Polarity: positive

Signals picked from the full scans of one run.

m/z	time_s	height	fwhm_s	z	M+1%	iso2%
676.091	228	1.1e1	5	-	-	-
319.043	228	6.1e0	3	-	-	-
263.141	228	6.1e0	4	-	-	-
1798.368	228	6.1e0	5	-	-	-
338.549	229	2.4e1	6	-	-	-
629.153	229	1.3e1	5	-	-	-
112.021	229	6.0e0	5	-	-	-
600.127	230	2.1e1	4	-	-	-
408.181	230	2.2e1	3	-	-	-
925.632	230	8.8e0	3	-	-	-
110.024	230	7.1e0	4	-	-	-
1164.303	231	2.0e1	6	-	-	-
596.155	231	1.3e1	4	-	-	-
171.990	231	4.1e0	3	-	-	-
544.043	231	9.1e0	4	-	-	-
156.965	232	7.9e0	2	-	-	-
575.064	232	3.0e0	4	-	-	-
585.853	232	6.8e0	4	-	-	-
587.143	233	3.6e1	3	-	-	-
141.959	233	2.9e1	3	-	-	-
592.610	233	1.5e1	2	-	-	-
549.159	233	9.1e0	3	-	-	-
117.937	234	8.1e0	5	-	-	-
897.166	234	7.0e0	4	-	-	-
1175.330	235	1.7e1	2	-	-	-
663.096	235	1.7e1	3	-	-	-
645.145	235	1.1e1	4	-	-	-
627.168	235	3.0e1	3	-	-	-
668.093	235	1.5e1	2	-	-	-
662.077	235	1.5e1	4	-	-	-
111.518	235	4.1e0	5	-	-	-
112.019	237	1.2e1	3	-	-	-
757.220	238	3.1e1	4	-	-	-
115.963	238	1.0e1	6	-	-	-
422.161	238	1.9e1	4	-	-	-
186.959	239	2.6e1	9	-	-	-
110.020	241	1.3e1	5	-	-	-
117.936	241	7.1e0	3	-	-	-
127.071	242	3.0e0	3	-	-	-
111.021	243	3.1e1	13	-	-	-
